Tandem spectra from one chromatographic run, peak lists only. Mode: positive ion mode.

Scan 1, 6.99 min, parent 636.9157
89.062(0.535)
121.067(0.407)
133.088(1.000)
144.079(0.327)
147.083(0.236)
165.094(0.286)
166.093(0.268)
177.115(0.514)
247.210(0.809)
291.237(0.487)
337.112(0.332)
407.213(0.288)
451.238(0.337)
495.267(0.217)

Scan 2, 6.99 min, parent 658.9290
89.062(0.398)
121.067(0.275)
133.088(1.000)
144.079(0.295)
147.083(0.197)
165.093(0.187)
166.093(0.278)
177.115(0.402)
247.209(0.636)
291.237(0.520)
365.140(0.453)
407.212(0.198)
451.238(0.286)
495.269(0.193)

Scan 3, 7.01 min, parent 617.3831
89.062(0.032)
121.067(0.034)
133.088(0.071)
177.116(0.038)
247.210(0.043)
291.236(0.031)
319.230(0.076)
477.997(0.045)
540.015(0.128)
558.025(0.044)
614.369(0.104)
614.872(0.071)
615.374(0.035)
617.380(1.000)

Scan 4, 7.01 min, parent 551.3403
89.062(0.034)
121.067(0.049)
133.088(0.072)
177.116(0.034)
247.210(0.049)
291.236(0.024)
407.212(0.030)
451.237(0.038)
495.265(0.022)
548.330(0.121)
548.832(0.079)
549.327(0.095)
549.662(0.040)
551.339(1.000)

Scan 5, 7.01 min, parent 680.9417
89.062(0.293)
121.067(0.217)
133.088(0.696)
144.079(0.236)
165.094(0.191)
166.091(0.219)
177.116(0.362)
247.209(0.483)
291.237(0.446)
337.110(0.548)
365.142(1.000)
366.147(0.184)
407.212(0.162)
451.236(0.181)

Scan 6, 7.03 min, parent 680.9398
89.062(0.336)
121.066(0.185)
133.088(0.740)
144.078(0.212)
165.094(0.143)
166.092(0.184)
177.115(0.320)
247.209(0.465)
291.237(0.303)
337.110(0.536)
365.141(1.000)
366.145(0.162)
407.211(0.203)
451.237(0.161)

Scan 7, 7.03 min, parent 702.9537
89.062(0.383)
121.067(0.406)
133.087(1.000)
144.079(0.422)
166.092(0.278)
177.114(0.531)
188.106(0.215)
221.141(0.228)
247.209(0.673)
291.238(0.548)
365.141(0.384)
407.210(0.234)
451.238(0.263)
495.264(0.213)

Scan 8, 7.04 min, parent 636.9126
89.061(0.395)
121.066(0.376)
133.088(1.000)
144.079(0.380)
147.083(0.215)
166.092(0.215)
177.114(0.411)
247.208(0.651)
291.235(0.405)
337.109(0.696)
338.112(0.369)
407.211(0.222)
451.237(0.290)
495.265(0.210)

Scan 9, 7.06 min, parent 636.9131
89.061(0.319)
121.067(0.227)
133.087(0.646)
144.077(0.210)
147.083(0.177)
166.092(0.199)
177.114(0.303)
247.209(0.413)
291.236(0.276)
337.109(1.000)
338.111(0.361)
407.210(0.148)
451.238(0.162)
633.428(0.199)

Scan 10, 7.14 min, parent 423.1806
89.058(0.016)
163.075(0.014)
243.102(0.015)
301.141(0.297)
302.148(0.048)
335.189(0.018)
353.202(0.079)
371.215(0.096)
372.210(0.025)
401.179(0.015)
419.176(0.015)
420.283(0.165)
421.287(0.064)
423.181(1.000)

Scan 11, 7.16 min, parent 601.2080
89.061(0.011)
133.086(0.017)
149.061(0.011)
163.077(0.010)
233.079(0.178)
234.083(0.027)
261.112(0.014)
365.137(0.022)
381.097(0.245)
382.100(0.051)
479.173(0.067)
480.175(0.018)
599.356(0.020)
601.209(1.000)

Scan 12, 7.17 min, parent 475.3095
89.060(0.026)
133.084(0.051)
144.077(0.028)
177.109(0.031)
233.073(0.026)
251.079(0.035)
333.189(0.025)
353.201(0.034)
405.165(0.029)
450.288(0.021)
472.298(0.259)
472.802(0.211)
473.348(0.841)
475.309(1.000)

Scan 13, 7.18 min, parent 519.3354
89.061(0.040)
102.069(0.017)
121.065(0.014)
133.086(0.066)
144.079(0.014)
177.111(0.020)
333.190(0.016)
494.308(0.015)
516.327(0.117)
516.829(0.077)
517.253(0.018)
517.375(0.683)
519.335(1.000)

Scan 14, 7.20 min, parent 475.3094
89.062(0.024)
102.068(0.017)
133.088(0.060)
144.078(0.023)
177.114(0.045)
233.071(0.022)
277.099(0.033)
333.192(0.019)
405.168(0.016)
472.298(0.232)
472.803(0.163)
473.348(0.786)
473.804(0.019)
475.309(1.000)

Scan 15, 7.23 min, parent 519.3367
85.102(0.011)
89.061(0.018)
90.064(0.012)
124.079(0.012)
133.087(0.048)
144.078(0.015)
177.114(0.018)
221.141(0.014)
289.169(0.013)
516.325(0.093)
516.829(0.060)
517.375(0.533)
517.830(0.017)
519.336(1.000)

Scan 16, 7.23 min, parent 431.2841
89.047(0.022)
89.062(0.043)
207.052(0.023)
233.077(0.033)
251.081(0.042)
277.092(0.020)
406.257(0.053)
407.055(0.023)
428.274(0.310)
428.775(0.234)
429.322(1.000)
431.283(0.353)

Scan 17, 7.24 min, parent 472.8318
85.104(0.414)
89.060(0.296)
133.086(1.000)
144.079(0.408)
154.090(0.484)
166.091(0.270)
177.111(0.595)
207.056(0.346)
221.043(0.355)
251.080(0.387)
261.108(0.361)
333.187(0.317)
353.206(0.284)
471.294(0.381)

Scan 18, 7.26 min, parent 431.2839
89.063(0.057)
177.104(0.035)
196.089(0.036)
207.051(0.039)
233.078(0.077)
251.080(0.098)
277.096(0.042)
365.154(0.039)
406.763(0.050)
428.273(0.512)
428.777(0.518)
429.282(0.183)
429.322(1.000)
431.284(0.513)

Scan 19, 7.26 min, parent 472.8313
80.055(0.551)
85.103(0.551)
89.061(1.000)
102.069(0.458)
133.085(0.931)
142.088(0.509)
144.078(0.611)
221.047(0.797)
223.063(0.514)
251.081(0.505)
289.166(0.574)
450.285(0.658)
470.288(0.676)
471.308(0.699)

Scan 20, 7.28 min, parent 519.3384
89.062(0.018)
102.069(0.013)
133.086(0.046)
144.077(0.016)
166.091(0.013)
177.111(0.020)
183.211(0.010)
289.160(0.014)
333.186(0.010)
516.330(0.105)
516.827(0.098)
517.374(0.268)
517.832(0.012)
519.335(1.000)

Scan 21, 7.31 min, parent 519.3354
133.086(0.026)
516.328(0.050)
516.828(0.031)
517.374(1.000)
519.336(0.451)

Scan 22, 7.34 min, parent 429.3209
73.029(0.007)
89.062(0.011)
133.088(0.013)
163.030(0.006)
207.057(0.008)
233.072(0.008)
251.081(0.012)
252.163(0.006)
262.124(0.007)
277.098(0.011)
406.252(0.015)
406.765(0.006)
427.353(0.006)
429.322(1.000)

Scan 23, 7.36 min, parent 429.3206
89.061(0.028)
102.066(0.012)
133.086(0.033)
177.113(0.011)
189.046(0.012)
205.095(0.013)
207.051(0.015)
233.067(0.022)
251.083(0.044)
277.096(0.011)
321.124(0.015)
337.176(0.010)
406.261(0.030)
429.322(1.000)

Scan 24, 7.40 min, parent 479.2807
89.061(0.088)
133.087(0.124)
137.000(0.433)
177.114(0.056)
191.012(0.187)
193.064(0.045)
200.995(0.095)
219.007(1.000)
220.010(0.079)
237.016(0.110)
275.067(0.084)
293.080(0.094)
349.144(0.073)
477.321(0.088)

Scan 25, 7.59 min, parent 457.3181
135.117(0.016)
138.092(0.015)
154.086(0.019)
189.168(0.042)
207.174(0.082)
229.161(0.064)
230.161(0.019)
233.154(0.030)
247.173(0.035)
399.312(0.038)
437.339(0.041)
438.350(0.018)
455.348(0.051)
457.319(1.000)

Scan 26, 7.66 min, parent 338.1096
105.035(0.216)
161.065(0.451)
207.054(0.269)
251.082(0.665)
277.099(0.421)
318.201(0.227)
338.108(1.000)

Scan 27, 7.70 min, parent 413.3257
157.101(0.017)
411.287(0.015)
413.327(1.000)

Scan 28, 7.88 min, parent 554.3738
133.086(0.024)
447.295(0.024)
551.286(0.024)
551.360(0.052)
554.375(1.000)

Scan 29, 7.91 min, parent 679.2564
337.106(0.494)
338.109(0.093)
365.137(1.000)
366.141(0.209)
677.485(0.581)

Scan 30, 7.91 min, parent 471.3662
189.117(0.066)
383.324(0.054)
437.344(0.053)
453.331(0.077)
469.342(0.071)
471.367(1.000)

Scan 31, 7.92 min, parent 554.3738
89.060(0.030)
133.087(0.035)
551.370(0.061)
551.869(0.045)
552.365(0.030)
554.375(1.000)

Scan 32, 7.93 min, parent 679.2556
337.106(0.495)
338.110(0.088)
365.138(1.000)
366.140(0.207)
367.144(0.025)
677.486(0.472)

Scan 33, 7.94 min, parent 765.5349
127.047(0.011)
307.270(0.012)
337.104(0.052)
449.305(0.196)
450.309(0.077)
451.268(0.177)
452.270(0.043)
453.269(0.012)
763.466(0.014)
765.536(1.000)

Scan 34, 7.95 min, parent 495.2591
133.084(0.059)
283.174(0.053)
327.074(0.078)
383.132(0.280)
384.134(0.070)
439.199(0.440)
440.203(0.129)
441.212(0.045)
493.329(0.246)
495.258(1.000)

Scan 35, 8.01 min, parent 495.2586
383.137(0.085)
384.142(0.041)
439.160(0.052)
439.198(0.292)
440.204(0.093)
492.334(0.045)
493.332(0.830)
495.259(1.000)

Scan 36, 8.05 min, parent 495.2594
97.103(0.079)
101.060(0.081)
133.085(0.136)
383.134(0.223)
384.135(0.105)
385.151(0.196)
439.197(0.660)
440.204(0.140)
441.210(0.646)
442.213(0.098)
492.317(0.078)
493.334(0.721)
495.259(1.000)

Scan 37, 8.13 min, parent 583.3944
133.085(0.019)
267.156(0.021)
558.017(0.043)
580.333(0.017)
580.373(0.043)
581.294(0.020)
581.374(0.030)
583.395(1.000)

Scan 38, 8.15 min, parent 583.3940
133.085(0.029)
337.113(0.022)
558.022(0.061)
580.390(0.037)
581.391(0.021)
583.395(1.000)

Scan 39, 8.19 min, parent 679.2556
337.105(0.480)
338.108(0.105)
365.138(1.000)
366.143(0.201)
367.144(0.030)
677.414(0.027)
677.481(0.025)

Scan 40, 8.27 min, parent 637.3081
147.116(0.066)
239.046(0.040)
295.109(0.028)
337.025(0.274)
338.027(0.035)
393.088(0.370)
394.091(0.074)
469.120(0.056)
525.182(0.316)
526.187(0.088)
581.244(1.000)
582.249(0.335)
583.254(0.056)
637.308(0.364)

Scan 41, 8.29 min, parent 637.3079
147.117(0.113)
239.046(0.056)
325.200(0.050)
337.025(0.302)
338.029(0.032)
393.088(0.427)
394.092(0.076)
469.121(0.050)
525.182(0.392)
526.187(0.094)
581.246(1.000)
582.248(0.350)
583.250(0.066)
637.309(0.392)

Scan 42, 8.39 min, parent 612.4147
117.092(0.024)
145.106(0.014)
180.994(0.030)
269.138(0.042)
315.100(0.026)
317.176(0.021)
389.173(0.029)
389.251(0.018)
543.242(0.013)
561.243(0.035)
609.336(0.026)
609.406(0.024)
612.416(1.000)

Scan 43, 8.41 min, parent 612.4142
117.093(0.032)
167.077(0.024)
269.128(0.026)
315.104(0.026)
317.173(0.031)
337.104(0.031)
389.172(0.024)
452.276(0.026)
459.276(0.028)
505.286(0.072)
609.335(0.045)
609.404(0.034)
610.352(0.024)
612.414(1.000)

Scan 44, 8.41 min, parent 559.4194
557.365(0.058)
559.420(1.000)

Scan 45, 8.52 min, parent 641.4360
117.092(0.019)
186.117(0.019)
325.200(0.115)
326.204(0.024)
337.106(0.116)
338.102(0.030)
504.301(0.025)
639.412(0.036)
641.436(1.000)

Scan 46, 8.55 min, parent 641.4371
117.093(0.017)
175.133(0.020)
325.199(0.093)
326.207(0.019)
331.216(0.012)
337.099(0.055)
338.110(0.013)
389.256(0.012)
447.296(0.015)
563.382(0.011)
638.418(0.015)
639.415(0.018)
639.883(0.016)
641.437(1.000)

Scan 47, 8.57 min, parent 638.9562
99.080(0.206)
209.121(0.196)
305.155(0.196)
309.279(0.473)
325.200(1.000)
326.199(0.229)
337.105(0.912)
389.252(0.316)
447.295(0.254)
563.385(0.252)
621.417(0.217)
635.499(0.208)
637.397(0.344)

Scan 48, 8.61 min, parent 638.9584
117.089(0.248)
157.119(0.148)
175.132(0.213)
305.156(0.128)
325.199(1.000)
326.201(0.145)
337.103(0.623)
338.106(0.185)
563.374(0.124)
621.425(0.142)
635.451(0.194)
637.416(0.162)

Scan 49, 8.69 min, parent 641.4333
115.077(0.026)
305.154(0.048)
325.199(0.138)
326.203(0.023)
337.108(0.099)
338.115(0.029)
389.248(0.026)
639.377(0.037)
639.442(0.025)
641.435(1.000)

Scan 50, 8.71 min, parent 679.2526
337.106(0.475)
338.108(0.088)
365.079(0.030)
365.137(1.000)
366.139(0.214)
367.144(0.040)
677.438(0.075)

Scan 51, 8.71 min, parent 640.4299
305.160(0.048)
325.199(0.231)
326.210(0.049)
337.103(0.229)
637.386(0.049)
637.491(0.062)
638.354(0.046)
640.426(1.000)

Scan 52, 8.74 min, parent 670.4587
117.091(0.015)
175.135(0.020)
325.202(0.020)
365.138(0.041)
366.148(0.018)
389.253(0.023)
667.395(0.030)
667.476(0.042)
667.509(0.051)
668.440(0.015)
668.520(0.026)
670.457(1.000)

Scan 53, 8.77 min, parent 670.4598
117.092(0.026)
157.105(0.009)
325.200(0.012)
365.137(0.017)
371.241(0.012)
447.289(0.010)
564.391(0.008)
621.427(0.012)
667.401(0.023)
667.439(0.017)
667.504(0.019)
668.403(0.014)
668.513(0.014)
670.458(1.000)

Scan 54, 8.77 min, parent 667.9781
99.081(0.393)
117.090(0.607)
157.105(0.397)
175.135(0.454)
176.140(0.376)
186.120(0.380)
325.195(0.563)
365.138(1.000)
389.253(0.480)
447.297(0.607)
505.345(0.520)
563.378(0.415)
665.427(0.520)
665.480(0.607)

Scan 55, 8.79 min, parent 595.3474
465.210(0.029)
539.282(0.124)
540.286(0.041)
593.253(0.022)
593.332(0.083)
595.349(1.000)

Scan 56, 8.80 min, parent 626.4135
476.998(0.024)
478.993(0.026)
540.007(0.032)
541.010(0.100)
559.023(0.032)
622.029(0.034)
623.034(1.000)
624.036(0.244)
626.413(0.090)

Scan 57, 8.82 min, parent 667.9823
157.102(0.498)
325.203(1.000)
331.212(0.416)
365.138(0.971)
407.202(0.947)
445.288(0.402)
447.296(0.747)
505.328(0.641)
563.376(0.421)
665.484(0.521)
666.448(0.699)

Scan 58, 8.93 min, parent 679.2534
117.092(0.023)
337.106(0.497)
338.108(0.103)
365.136(1.000)
366.139(0.196)
367.144(0.032)
677.431(0.022)

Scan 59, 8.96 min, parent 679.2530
87.046(0.022)
108.087(0.053)
115.076(0.031)
117.090(0.063)
137.105(0.022)
157.123(0.030)
175.132(0.045)
337.105(0.433)
338.109(0.119)
365.137(1.000)
366.140(0.236)
367.144(0.024)
677.407(0.025)

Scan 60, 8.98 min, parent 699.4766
117.093(0.019)
157.107(0.011)
175.133(0.017)
186.124(0.015)
337.104(0.009)
365.132(0.009)
384.332(0.009)
447.289(0.021)
505.334(0.013)
563.382(0.012)
621.419(0.009)
679.461(0.014)
697.485(0.012)
699.477(1.000)

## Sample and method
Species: Homo sapiens
Mass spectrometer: maXis
Study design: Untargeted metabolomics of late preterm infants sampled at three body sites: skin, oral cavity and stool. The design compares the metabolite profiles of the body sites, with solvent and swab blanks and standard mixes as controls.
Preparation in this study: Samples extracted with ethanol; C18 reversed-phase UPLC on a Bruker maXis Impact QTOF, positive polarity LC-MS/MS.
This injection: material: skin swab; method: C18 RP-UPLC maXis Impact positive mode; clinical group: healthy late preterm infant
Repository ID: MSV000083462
